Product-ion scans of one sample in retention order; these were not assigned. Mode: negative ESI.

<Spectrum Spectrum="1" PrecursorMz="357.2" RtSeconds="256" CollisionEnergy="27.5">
<mzs>339.3 321.2 340.3 277.2 322.4</mzs>
<intensities>100.0 25.1 19.0 12.3 4.5</intensities>
</Spectrum>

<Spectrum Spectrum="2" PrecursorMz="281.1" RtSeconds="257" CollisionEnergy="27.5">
<mzs>263.1</mzs>
<intensities>100.0</intensities>
</Spectrum>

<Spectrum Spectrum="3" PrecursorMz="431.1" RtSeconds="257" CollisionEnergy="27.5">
<mzs>160.0 304.0 161.0 413.2 325.1 288.2 305.2 387.1 414.4 256.4 388.2 243.9 412.1 213.9</mzs>
<intensities>100.0 28.8 21.3 13.1 9.4 8.6 8.0 6.5 4.2 4.1 3.4 3.4 3.3 3.1</intensities>
</Spectrum>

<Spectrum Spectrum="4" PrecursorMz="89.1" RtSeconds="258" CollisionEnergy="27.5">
<mzs>88.9 71.0</mzs>
<intensities>100.0 0.6</intensities>
</Spectrum>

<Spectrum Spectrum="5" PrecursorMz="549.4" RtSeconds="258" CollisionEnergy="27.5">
<mzs>463.3 487.4 531.3 464.4 488.5 532.5 505.5 506.5</mzs>
<intensities>100.0 75.5 52.5 29.9 18.4 14.3 3.2 3.0</intensities>
</Spectrum>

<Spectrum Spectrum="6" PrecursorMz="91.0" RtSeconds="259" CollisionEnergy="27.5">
<mzs>91.0 70.9 88.9 59.0</mzs>
<intensities>100.0 6.5 5.2 4.9</intensities>
</Spectrum>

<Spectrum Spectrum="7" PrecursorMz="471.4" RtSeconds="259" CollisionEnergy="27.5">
<mzs>396.3 427.3 453.2 409.3 397.4 356.4 428.4 352.4 410.4 454.3 414.2 353.4 339.2 357.3 378.2 452.4 340.3 321.3</mzs>
<intensities>100.0 55.1 48.7 40.8 26.2 23.0 22.9 19.5 16.7 14.0 10.2 9.3 8.7 8.3 7.5 6.0 4.8 3.1</intensities>
</Spectrum>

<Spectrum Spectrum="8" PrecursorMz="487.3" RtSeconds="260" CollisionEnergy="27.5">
<mzs>361.3 443.2 468.2 470.3 383.1 469.3 345.4 289.2 442.4 439.5 362.3 425.4 453.8 465.4 225.2 412.6 288.2 448.3</mzs>
<intensities>100.0 77.1 71.1 68.3 67.1 62.5 61.2 46.9 35.6 22.9 21.1 20.5 20.3 19.9 18.8 18.7 17.6 16.8</intensities>
</Spectrum>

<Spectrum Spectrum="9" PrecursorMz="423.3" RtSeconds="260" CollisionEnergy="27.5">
<mzs>405.2 154.1 378.1 379.1 338.1 380.2 406.2 392.2 403.8 321.0 167.1 390.2 383.1 302.7 187.0 395.0 306.2 337.2</mzs>
<intensities>100.0 41.6 18.3 13.2 12.1 10.0 9.4 8.5 8.3 7.9 7.8 7.5 5.4 5.4 4.9 4.0 3.6 3.2</intensities>
</Spectrum>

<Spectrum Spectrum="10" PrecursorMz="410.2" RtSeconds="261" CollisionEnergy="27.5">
<mzs>281.2 128.1 366.3 365.2 282.2 392.2 391.1</mzs>
<intensities>100.0 35.2 10.9 9.2 7.5 7.4 4.9</intensities>
</Spectrum>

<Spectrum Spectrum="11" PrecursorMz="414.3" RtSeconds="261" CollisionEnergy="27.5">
<mzs>396.3 352.2 339.2 370.3 397.2 371.2 321.2 340.2 353.4 277.2 355.1 357.2 395.3 338.2 378.3 341.3</mzs>
<intensities>100.0 60.2 47.8 45.0 26.3 14.6 14.6 12.0 10.6 9.9 8.1 7.9 6.9 5.5 4.0 3.5</intensities>
</Spectrum>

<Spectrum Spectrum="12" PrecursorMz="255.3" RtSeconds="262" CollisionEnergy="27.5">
<mzs>126.0 237.0 211.2 195.1 255.3 126.9 212.0 223.9 181.2 209.0 240.2 128.1 184.1 210.1 237.8 236.0 98.0 239.4</mzs>
<intensities>100.0 24.7 16.3 16.0 14.6 10.9 9.9 6.5 6.5 6.3 5.9 5.5 5.1 4.8 4.4 4.2 4.0 3.9</intensities>
</Spectrum>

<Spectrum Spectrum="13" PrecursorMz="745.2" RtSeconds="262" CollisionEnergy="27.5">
<mzs>735.0 709.7 703.8 728.9 733.3</mzs>
<intensities>100.0 6.5 4.5 3.7 3.5</intensities>
</Spectrum>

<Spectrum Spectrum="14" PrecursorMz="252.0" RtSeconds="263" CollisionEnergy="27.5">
<mzs>126.0 127.0 206.9</mzs>
<intensities>100.0 6.3 5.3</intensities>
</Spectrum>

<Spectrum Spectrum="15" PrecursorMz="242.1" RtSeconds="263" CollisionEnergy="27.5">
<mzs>180.0 167.1 224.0 86.0 198.0 181.2 225.0 197.1 199.1 213.0 73.9</mzs>
<intensities>100.0 19.0 17.2 17.1 16.1 15.5 9.6 8.8 5.6 5.4 5.0</intensities>
</Spectrum>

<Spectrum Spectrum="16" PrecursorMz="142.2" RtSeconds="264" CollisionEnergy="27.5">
<mzs>142.2 97.1 71.0 101.1 99.0 127.1 122.8 113.0 125.2 113.9</mzs>
<intensities>100.0 2.6 2.4 2.0 1.7 1.6 1.0 1.0 0.8 0.8</intensities>
</Spectrum>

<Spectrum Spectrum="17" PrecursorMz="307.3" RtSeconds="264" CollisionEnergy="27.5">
<mzs>259.2 261.1 260.3 262.2 263.0 279.1 233.2 289.3 245.3</mzs>
<intensities>100.0 81.6 17.8 16.8 12.9 7.0 5.3 4.8 4.5</intensities>
</Spectrum>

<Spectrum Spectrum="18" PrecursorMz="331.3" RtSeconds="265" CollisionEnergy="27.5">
<mzs>287.1 269.2 162.0 313.2 243.2 288.2 270.3 314.3 189.1 244.2 295.3 253.2</mzs>
<intensities>100.0 62.8 42.2 36.8 35.5 15.2 9.0 7.5 6.6 5.1 3.9 3.6</intensities>
</Spectrum>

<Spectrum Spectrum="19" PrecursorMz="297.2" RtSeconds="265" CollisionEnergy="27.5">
<mzs>235.2 279.1 236.3 280.2</mzs>
<intensities>100.0 56.1 20.7 8.5</intensities>
</Spectrum>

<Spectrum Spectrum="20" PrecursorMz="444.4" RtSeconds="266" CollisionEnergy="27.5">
<mzs>426.1 146.0 315.3 127.9 427.4 271.1 400.2 401.2 399.2 314.3 316.3 338.2 253.2 382.0 283.3 146.9 277.2 272.6</mzs>
<intensities>100.0 77.8 53.5 47.6 42.3 35.5 32.2 11.5 9.8 9.0 8.6 8.4 4.0 4.0 3.5 3.4 3.3 3.2</intensities>
</Spectrum>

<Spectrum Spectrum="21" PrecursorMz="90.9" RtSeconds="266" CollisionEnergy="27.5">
<mzs>91.0 58.9 71.0 89.0</mzs>
<intensities>100.0 6.2 5.6 2.7</intensities>
</Spectrum>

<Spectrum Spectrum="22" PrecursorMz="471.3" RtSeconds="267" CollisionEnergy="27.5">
<mzs>452.2 426.4 427.3 453.3 154.0 356.7 456.9 397.6 428.1 401.0 341.3 357.4 342.2 439.1 396.3 389.3 287.5 398.2</mzs>
<intensities>100.0 85.4 80.5 66.8 57.8 54.1 30.3 28.4 27.9 25.6 24.6 23.4 22.1 21.4 20.6 18.2 17.6 16.5</intensities>
</Spectrum>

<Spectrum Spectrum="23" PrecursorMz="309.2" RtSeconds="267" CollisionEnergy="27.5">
<mzs>247.1 291.1 248.3 292.3 265.1</mzs>
<intensities>100.0 52.8 12.1 7.1 3.7</intensities>
</Spectrum>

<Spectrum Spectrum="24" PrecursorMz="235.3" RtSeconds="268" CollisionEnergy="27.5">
<mzs>78.9 191.0 220.2 177.2 217.0 218.1 104.5 216.0</mzs>
<intensities>100.0 30.4 17.8 8.4 8.3 3.8 3.6 3.5</intensities>
</Spectrum>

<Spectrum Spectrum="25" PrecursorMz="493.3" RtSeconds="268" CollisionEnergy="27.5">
<mzs>475.2 476.2 373.3 474.5 363.3 415.4 388.7 251.0 372.2 423.2 471.7 448.3 337.3 461.1 376.6 450.0</mzs>
<intensities>100.0 47.7 22.9 13.2 7.4 5.9 4.9 4.7 4.3 4.1 3.8 3.8 3.5 3.5 3.3 3.1</intensities>
</Spectrum>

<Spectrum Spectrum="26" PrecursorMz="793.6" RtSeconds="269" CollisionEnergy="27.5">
<mzs>453.3 663.5 566.4 646.4 776.4 664.5 323.1 454.3 647.4 775.4 567.4 777.4 748.0 781.6 549.4 761.8 280.2 681.5</mzs>
<intensities>100.0 98.5 46.5 36.4 33.5 23.9 23.5 17.6 16.6 15.9 15.6 8.1 5.8 5.5 5.1 5.1 4.1 3.9</intensities>
</Spectrum>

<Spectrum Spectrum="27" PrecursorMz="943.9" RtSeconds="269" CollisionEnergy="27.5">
<mzs>620.4 870.7 761.2 618.3 621.3 619.7 739.6 907.5 849.4 848.6 762.3 924.3 871.7 934.9 492.2 851.4 789.2 810.7</mzs>
<intensities>100.0 59.3 47.1 32.8 26.3 21.6 21.4 12.4 12.3 10.6 9.2 8.6 8.3 7.9 7.8 5.5 5.4 5.3</intensities>
</Spectrum>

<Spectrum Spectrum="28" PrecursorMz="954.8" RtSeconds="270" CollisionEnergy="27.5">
<mzs>642.3 618.4 937.7 643.3 937.1 772.0 930.8 620.5 929.4 619.5 928.5 653.8 945.8 938.7 850.0 773.1 881.7 919.7</mzs>
<intensities>100.0 68.9 62.5 37.9 35.3 30.8 30.5 29.9 27.5 22.3 20.2 16.6 14.9 14.2 13.6 13.3 12.5 11.4</intensities>
</Spectrum>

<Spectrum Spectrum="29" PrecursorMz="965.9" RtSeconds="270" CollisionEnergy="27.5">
<mzs>618.4 951.5 664.4 935.1 640.5 930.4 929.5 936.1 642.3 952.4 947.8 943.2 956.6 860.5 619.6 921.1 701.6 783.2</mzs>
<intensities>100.0 75.0 44.5 44.4 37.0 35.7 35.3 33.0 31.3 26.9 25.2 25.1 22.9 21.3 18.5 17.7 17.1 16.3</intensities>
</Spectrum>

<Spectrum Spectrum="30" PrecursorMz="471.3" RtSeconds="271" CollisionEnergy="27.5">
<mzs>453.4 452.2 454.3 428.4 427.1 390.5 339.3 341.4 392.2 408.1 426.4 368.1 342.7 195.0 397.6 402.2 443.2 381.0</mzs>
<intensities>100.0 14.8 12.5 10.3 7.5 7.1 6.2 6.1 4.9 4.8 4.8 4.7 4.7 4.0 3.4 3.2 3.2 3.1</intensities>
</Spectrum>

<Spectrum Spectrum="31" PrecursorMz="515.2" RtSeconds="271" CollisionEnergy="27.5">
<mzs>497.2 411.3 498.2 412.3</mzs>
<intensities>100.0 29.6 29.2 7.5</intensities>
</Spectrum>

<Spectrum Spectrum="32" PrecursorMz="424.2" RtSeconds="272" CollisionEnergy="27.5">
<mzs>406.2 295.2 128.0 407.3 380.3 296.2 381.3</mzs>
<intensities>100.0 73.7 28.8 21.9 19.7 9.9 6.0</intensities>
</Spectrum>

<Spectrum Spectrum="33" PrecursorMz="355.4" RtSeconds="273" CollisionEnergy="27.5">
<mzs>337.1 309.2 311.2 307.3 312.2 308.5 283.2 338.1 310.3 305.2 277.0 281.1 294.3 163.1 269.2 213.1 231.2 177.1</mzs>
<intensities>100.0 92.4 91.4 73.5 29.9 26.7 25.4 24.0 19.0 14.8 14.6 14.1 12.6 11.0 10.3 9.5 8.8 8.4</intensities>
</Spectrum>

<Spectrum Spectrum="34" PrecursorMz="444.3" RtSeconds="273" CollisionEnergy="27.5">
<mzs>426.2 400.2 146.1 427.2 315.3 401.2 314.3 128.0 382.4 271.3 399.4 225.2 313.3 181.0 224.5 194.1 339.0 272.3</mzs>
<intensities>100.0 86.7 44.1 30.5 29.8 29.0 26.3 25.8 15.8 15.8 11.4 9.1 5.1 4.8 4.3 4.2 4.0 3.4</intensities>
</Spectrum>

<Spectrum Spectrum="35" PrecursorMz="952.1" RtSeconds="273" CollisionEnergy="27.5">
<mzs>930.0 921.4</mzs>
<intensities>100.0 3.4</intensities>
</Spectrum>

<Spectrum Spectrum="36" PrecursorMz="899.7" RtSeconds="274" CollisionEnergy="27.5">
<mzs>877.7 878.5 855.9 855.3 856.6 868.9 707.3 846.9 663.7 882.2</mzs>
<intensities>100.0 22.3 20.5 18.7 9.2 7.2 4.9 4.2 3.6 3.1</intensities>
</Spectrum>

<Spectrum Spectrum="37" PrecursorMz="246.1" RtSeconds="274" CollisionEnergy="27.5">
<mzs>218.0 132.9 219.2 206.9 182.2 202.1 147.0 160.1</mzs>
<intensities>100.0 23.4 11.7 11.1 5.6 4.5 4.3 3.4</intensities>
</Spectrum>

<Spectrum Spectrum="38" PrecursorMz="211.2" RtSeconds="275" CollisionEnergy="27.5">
<mzs>154.0 167.0 148.1</mzs>
<intensities>100.0 48.7 5.0</intensities>
</Spectrum>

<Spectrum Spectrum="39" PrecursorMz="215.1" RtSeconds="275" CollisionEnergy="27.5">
<mzs>169.1 197.1 170.1 113.0 195.0 171.1 179.2 85.0 215.3 196.1</mzs>
<intensities>100.0 17.8 11.0 9.7 8.1 5.9 4.9 4.0 3.9 3.3</intensities>
</Spectrum>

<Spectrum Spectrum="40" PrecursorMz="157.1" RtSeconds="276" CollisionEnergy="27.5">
<mzs>157.1 139.1 112.9</mzs>
<intensities>100.0 1.3 0.9</intensities>
</Spectrum>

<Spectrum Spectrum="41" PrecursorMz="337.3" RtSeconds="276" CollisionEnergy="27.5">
<mzs>319.1 320.3</mzs>
<intensities>100.0 3.7</intensities>
</Spectrum>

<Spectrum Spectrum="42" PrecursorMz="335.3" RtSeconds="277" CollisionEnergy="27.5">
<mzs>295.0 317.3 275.3 187.1 273.1 291.2 257.3 290.2 272.4 306.0 316.1 298.8 101.0 292.2 204.9 276.4 318.4 217.3</mzs>
<intensities>100.0 37.1 27.1 14.8 14.7 13.2 9.6 9.3 8.6 8.5 6.6 4.7 4.6 4.0 3.4 3.3 3.2 3.2</intensities>
</Spectrum>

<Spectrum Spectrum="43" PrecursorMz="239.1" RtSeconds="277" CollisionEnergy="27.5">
<mzs>221.1 129.0 195.0 222.2 155.0 137.0</mzs>
<intensities>100.0 72.9 7.4 4.4 3.9 3.9</intensities>
</Spectrum>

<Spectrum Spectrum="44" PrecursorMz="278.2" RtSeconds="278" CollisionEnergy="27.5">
<mzs>234.2 235.3</mzs>
<intensities>100.0 5.6</intensities>
</Spectrum>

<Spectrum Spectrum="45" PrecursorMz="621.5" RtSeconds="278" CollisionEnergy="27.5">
<mzs>535.4 559.4 603.4 536.5 560.4 604.4 577.5</mzs>
<intensities>100.0 68.7 43.4 26.3 20.6 15.3 3.9</intensities>
</Spectrum>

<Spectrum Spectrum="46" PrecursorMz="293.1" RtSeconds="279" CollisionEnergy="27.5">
<mzs>236.2 221.1</mzs>
<intensities>100.0 23.7</intensities>
</Spectrum>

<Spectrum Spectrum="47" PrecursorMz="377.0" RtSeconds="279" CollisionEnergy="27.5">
<mzs>315.0 358.9 293.1</mzs>
<intensities>100.0 8.2 3.6</intensities>
</Spectrum>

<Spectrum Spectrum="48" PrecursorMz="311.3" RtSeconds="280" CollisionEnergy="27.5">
<mzs>249.2 293.2 250.2 294.2</mzs>
<intensities>100.0 35.9 12.5 5.9</intensities>
</Spectrum>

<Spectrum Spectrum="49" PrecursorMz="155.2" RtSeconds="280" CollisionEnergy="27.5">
<mzs>155.2 127.1 137.0 146.1 111.1 113.0 135.8 128.1 114.0 141.0 112.1 125.0 71.0 100.9 57.9 98.1 142.1</mzs>
<intensities>100.0 4.5 2.4 2.1 1.8 1.2 0.6 0.6 0.4 0.4 0.4 0.3 0.3 0.3 0.3 0.3 0.2</intensities>
</Spectrum>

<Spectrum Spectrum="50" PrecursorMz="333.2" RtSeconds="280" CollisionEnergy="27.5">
<mzs>287.1 285.1 288.2 205.1 315.2 283.2 203.1 217.2</mzs>
<intensities>100.0 49.7 15.7 9.1 5.4 5.0 3.7 3.2</intensities>
</Spectrum>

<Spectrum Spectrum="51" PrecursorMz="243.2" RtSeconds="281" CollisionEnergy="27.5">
<mzs>125.0 169.0</mzs>
<intensities>100.0 22.6</intensities>
</Spectrum>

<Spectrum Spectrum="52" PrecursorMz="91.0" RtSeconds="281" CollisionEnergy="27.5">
<mzs>90.9 71.0 59.0 89.0</mzs>
<intensities>100.0 5.5 2.7 2.3</intensities>
</Spectrum>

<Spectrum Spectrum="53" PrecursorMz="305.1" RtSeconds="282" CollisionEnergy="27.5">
<mzs>277.1 278.2 261.0 263.1 249.1</mzs>
<intensities>100.0 18.3 4.6 4.4 3.6</intensities>
</Spectrum>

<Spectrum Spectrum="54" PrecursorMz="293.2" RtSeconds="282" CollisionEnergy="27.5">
<mzs>236.1 221.2 193.2 249.2</mzs>
<intensities>100.0 38.8 33.4 26.7</intensities>
</Spectrum>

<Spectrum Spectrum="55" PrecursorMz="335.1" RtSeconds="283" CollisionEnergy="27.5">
<mzs>273.2 317.2 291.2 274.3 318.3 294.9 271.2 299.2 292.3</mzs>
<intensities>100.0 69.4 18.7 10.6 9.1 8.9 5.8 5.0 3.0</intensities>
</Spectrum>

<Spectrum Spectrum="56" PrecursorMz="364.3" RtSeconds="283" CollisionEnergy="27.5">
<mzs>320.2 246.1 290.2 247.1 321.3 319.0 264.1</mzs>
<intensities>100.0 99.2 10.4 9.8 7.8 7.0 3.7</intensities>
</Spectrum>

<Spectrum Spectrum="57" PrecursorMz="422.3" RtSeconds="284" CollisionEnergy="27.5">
<mzs>316.1 256.1 124.0 232.1 203.1 317.2 151.0 257.2 233.2 378.2 405.4 406.3 314.4 377.1 404.5 394.4 279.2 403.6</mzs>
<intensities>100.0 50.4 39.4 27.7 20.3 19.8 8.6 8.3 4.8 4.7 4.6 4.6 4.5 4.3 3.9 3.8 3.8 3.8</intensities>
</Spectrum>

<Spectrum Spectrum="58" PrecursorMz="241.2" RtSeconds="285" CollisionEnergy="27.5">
<mzs>223.1 141.1 224.2 197.2 222.2 241.3 196.1 225.0 99.2 142.0 123.0</mzs>
<intensities>100.0 40.8 23.1 7.7 5.7 5.2 5.0 4.3 4.1 3.3 3.3</intensities>
</Spectrum>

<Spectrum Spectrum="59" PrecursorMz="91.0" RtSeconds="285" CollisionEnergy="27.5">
<mzs>90.9 71.0 58.9 89.0</mzs>
<intensities>100.0 8.3 4.4 3.7</intensities>
</Spectrum>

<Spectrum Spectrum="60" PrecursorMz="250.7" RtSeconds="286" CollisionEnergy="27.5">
<mzs>206.4 207.2 179.1 233.0 189.0 235.2 205.0 208.0 134.3 220.2 193.3 222.2 122.8 180.0 249.2 176.8 187.2 236.0</mzs>
<intensities>100.0 71.8 28.0 24.7 22.5 20.2 13.9 12.3 10.2 10.2 8.8 8.6 6.9 6.8 6.6 6.5 6.4 5.5</intensities>
</Spectrum>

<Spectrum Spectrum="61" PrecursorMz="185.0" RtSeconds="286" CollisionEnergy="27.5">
<mzs>167.1 185.2 141.0 166.4 97.1 89.1 115.1 139.9 124.0 155.1 108.9 143.1 136.8 98.9 111.0 70.7 69.2 152.9</mzs>
<intensities>100.0 55.2 47.2 27.4 25.4 21.9 18.1 16.7 11.3 9.4 8.3 8.0 8.0 7.1 6.3 6.1 5.6 5.3</intensities>
</Spectrum>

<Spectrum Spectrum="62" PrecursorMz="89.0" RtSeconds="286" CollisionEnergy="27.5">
<mzs>89.0 87.9</mzs>
<intensities>100.0 5.9</intensities>
</Spectrum>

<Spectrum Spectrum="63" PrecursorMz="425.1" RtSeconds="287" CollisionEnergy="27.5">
<mzs>381.1 382.1</mzs>
<intensities>100.0 25.5</intensities>
</Spectrum>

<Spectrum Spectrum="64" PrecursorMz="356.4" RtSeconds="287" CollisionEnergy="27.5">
<mzs>161.9 263.2 337.2 276.2</mzs>
<intensities>100.0 7.0 5.5 3.6</intensities>
</Spectrum>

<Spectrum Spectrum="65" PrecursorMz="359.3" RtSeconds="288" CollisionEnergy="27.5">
<mzs>297.2 315.2 341.2 298.2 316.3 271.3 342.2 203.2 281.2 217.2 323.3</mzs>
<intensities>100.0 74.3 43.3 20.7 18.2 11.5 10.2 6.4 5.9 5.0 4.9</intensities>
</Spectrum>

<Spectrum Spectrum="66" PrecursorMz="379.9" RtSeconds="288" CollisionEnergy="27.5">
<mzs>348.0</mzs>
<intensities>100.0</intensities>
</Spectrum>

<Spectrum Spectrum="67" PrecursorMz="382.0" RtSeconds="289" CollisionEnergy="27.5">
<mzs>350.0 349.2 348.2</mzs>
<intensities>100.0 35.9 4.0</intensities>
</Spectrum>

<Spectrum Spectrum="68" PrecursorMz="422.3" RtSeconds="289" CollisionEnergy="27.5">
<mzs>316.2 123.9 256.0 317.1 232.0 203.0 150.9 257.1</mzs>
<intensities>100.0 23.9 23.8 18.7 14.8 6.5 4.9 3.4</intensities>
</Spectrum>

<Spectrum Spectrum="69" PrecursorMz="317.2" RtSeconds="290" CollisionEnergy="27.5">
<mzs>273.2 272.2 255.3</mzs>
<intensities>100.0 17.3 5.2</intensities>
</Spectrum>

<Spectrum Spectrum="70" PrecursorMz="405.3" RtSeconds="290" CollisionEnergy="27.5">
<mzs>362.2 288.1 225.2 332.3 387.3 360.3 306.2 386.3 243.2 388.3</mzs>
<intensities>100.0 34.3 21.9 18.0 8.2 7.7 4.6 4.5 3.5 3.2</intensities>
</Spectrum>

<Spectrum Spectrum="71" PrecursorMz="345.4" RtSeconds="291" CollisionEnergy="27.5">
<mzs>281.5 282.4 280.5 325.4 326.5 324.4 271.1 283.6 313.2 327.5</mzs>
<intensities>100.0 53.6 46.9 31.9 21.2 15.4 7.2 5.9 4.3 4.3</intensities>
</Spectrum>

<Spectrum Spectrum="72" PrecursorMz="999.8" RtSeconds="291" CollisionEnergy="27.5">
<mzs>985.4 980.4 982.4</mzs>
<intensities>100.0 23.7 3.0</intensities>
</Spectrum>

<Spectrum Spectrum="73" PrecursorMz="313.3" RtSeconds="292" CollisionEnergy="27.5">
<mzs>251.3 295.3 252.3 296.3</mzs>
<intensities>100.0 31.4 9.2 5.0</intensities>
</Spectrum>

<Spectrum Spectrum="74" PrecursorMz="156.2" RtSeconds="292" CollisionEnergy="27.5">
<mzs>156.2 111.0 136.9 113.0 126.9 147.0 138.1 139.1 98.8 125.1 58.0 112.0 70.9 101.2 94.9 128.1 84.9 140.0</mzs>
<intensities>100.0 7.1 6.4 6.3 5.7 4.5 3.2 3.0 2.9 2.1 1.8 1.7 1.5 1.0 0.9 0.8 0.5 0.3</intensities>
</Spectrum>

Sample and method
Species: Rattus norvegicus
Instrument: Thermo Q Exactive Orbitrap
Run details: method: negative mode, reversed phase C18-PFP; material: brain tissue; chromatography: Reversed phase; ACE Excel 2 C18-PFP (100 x 2.1mm, 2um)
Study: Cocaine administration and withdrawal
